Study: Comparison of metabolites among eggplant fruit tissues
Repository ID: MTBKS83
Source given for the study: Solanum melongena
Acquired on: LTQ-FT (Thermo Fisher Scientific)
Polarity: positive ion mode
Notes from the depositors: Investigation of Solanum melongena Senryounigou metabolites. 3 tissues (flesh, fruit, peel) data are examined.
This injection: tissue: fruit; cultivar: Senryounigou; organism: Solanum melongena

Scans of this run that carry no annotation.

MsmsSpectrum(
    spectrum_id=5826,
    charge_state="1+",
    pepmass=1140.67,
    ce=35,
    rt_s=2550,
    peaks={1081.70: 100, 1082.71: 55, 1121.68: 38, 1083.70: 23, 1122.76: 19, 1123.79: 7, 1010.71: 4, 1084.68: 3, 1011.62: 3, 1124.65: 2, 1054.60: 2, 1053.53: 2, 1055.72: 1, 914.58: 1, 1111.73: 1, 916.63: 1, 965.89: 1, 1112.64: 1}
)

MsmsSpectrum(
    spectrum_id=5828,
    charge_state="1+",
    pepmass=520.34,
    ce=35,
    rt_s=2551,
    peaks={502.43: 100, 184.22: 42, 503.42: 23, 185.25: 2}
)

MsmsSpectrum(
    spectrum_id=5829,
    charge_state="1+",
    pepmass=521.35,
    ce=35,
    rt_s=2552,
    peaks={502.47: 100, 184.12: 36, 503.42: 22, 504.46: 4, 185.18: 2}
)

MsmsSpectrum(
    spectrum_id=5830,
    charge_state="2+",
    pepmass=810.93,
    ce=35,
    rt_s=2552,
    peaks={736.68: 100, 679.82: 40, 680.57: 36, 737.53: 23, 1164.56: 23, 788.10: 21, 666.13: 21, 722.64: 17, 1165.57: 13, 1065.62: 11, 1221.63: 10, 793.46: 10, 994.50: 7, 681.56: 6, 728.12: 6, 1222.76: 5, 1066.62: 5, 667.08: 4, 789.10: 4, 1166.75: 4, 456.30: 4, 723.56: 3, 308.22: 3, 794.58: 3, 995.62: 2, 1223.67: 2, 738.52: 2, 421.44: 2, 439.35: 2, 609.46: 2, 780.35: 2, 555.39: 2, 662.73: 2, 538.45: 2, 657.65: 2, 735.80: 2}
)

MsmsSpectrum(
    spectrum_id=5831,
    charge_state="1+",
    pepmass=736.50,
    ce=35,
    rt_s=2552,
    peaks={595.47: 100, 596.54: 40, 623.87: 1, 624.90: 1}
)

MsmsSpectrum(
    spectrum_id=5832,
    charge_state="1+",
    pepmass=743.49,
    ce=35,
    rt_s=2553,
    peaks={601.46: 100, 571.54: 98, 602.60: 38, 603.76: 22, 629.42: 21, 630.53: 18, 600.47: 16, 725.40: 15, 317.34: 11, 693.82: 10, 656.02: 10, 599.43: 10, 607.43: 9, 598.69: 9, 611.33: 7, 661.44: 7, 694.44: 7, 631.50: 7, 647.61: 6, 373.45: 6, 338.74: 5, 707.40: 5, 656.99: 5, 335.30: 5, 307.29: 4, 497.54: 4, 336.37: 4, 573.64: 4, 572.81: 4, 675.48: 4, 728.85: 4, 440.31: 3, 606.60: 3, 502.85: 3, 679.00: 3, 444.44: 3}
)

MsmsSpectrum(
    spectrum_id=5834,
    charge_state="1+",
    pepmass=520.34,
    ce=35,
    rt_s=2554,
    peaks={502.38: 100, 184.08: 43, 503.38: 32, 185.12: 2, 443.55: 1}
)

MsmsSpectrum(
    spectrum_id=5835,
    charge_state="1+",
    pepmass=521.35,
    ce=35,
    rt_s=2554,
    peaks={502.45: 100, 184.07: 38, 503.43: 24, 504.35: 4, 185.16: 2}
)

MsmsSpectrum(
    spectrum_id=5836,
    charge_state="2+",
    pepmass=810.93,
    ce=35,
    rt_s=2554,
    peaks={737.10: 100, 680.12: 95, 736.38: 88, 666.12: 32, 1164.64: 28, 787.97: 19, 1221.69: 16, 681.06: 16, 723.16: 16, 1165.64: 16, 793.75: 12, 722.43: 12, 1065.56: 11, 1222.72: 10, 738.04: 10, 788.87: 9, 727.87: 9, 792.90: 8, 994.44: 7, 667.02: 6, 538.36: 6, 1066.57: 6, 308.45: 5, 1223.67: 5, 1166.77: 4, 995.59: 4, 1358.70: 3, 671.08: 3, 1136.66: 3, 439.31: 3, 456.35: 2, 626.50: 2, 789.84: 2, 555.26: 2, 728.62: 2, 682.06: 2}
)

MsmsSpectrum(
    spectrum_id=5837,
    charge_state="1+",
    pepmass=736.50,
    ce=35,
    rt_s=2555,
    peaks={595.45: 100, 596.48: 36, 624.49: 1}
)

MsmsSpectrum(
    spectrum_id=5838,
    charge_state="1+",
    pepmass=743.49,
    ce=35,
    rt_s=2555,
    peaks={571.56: 100, 601.82: 54, 602.72: 31, 600.92: 27, 693.72: 24, 629.48: 21, 656.21: 17, 725.18: 16, 630.53: 12, 646.83: 11, 415.39: 10, 335.29: 8, 599.55: 8, 305.34: 7, 598.56: 7, 607.29: 5, 317.44: 5, 572.66: 5, 632.42: 4, 471.09: 4, 694.54: 4, 651.30: 3, 291.33: 3, 608.50: 3, 373.55: 3, 391.29: 3, 481.89: 3, 278.98: 3, 707.78: 2, 353.50: 2, 315.43: 2, 685.01: 2, 661.51: 2, 497.60: 2, 631.49: 2, 504.97: 2}
)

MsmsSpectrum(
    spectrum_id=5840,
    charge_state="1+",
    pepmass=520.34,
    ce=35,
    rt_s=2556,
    peaks={502.38: 100, 184.10: 43, 503.38: 24, 185.17: 2}
)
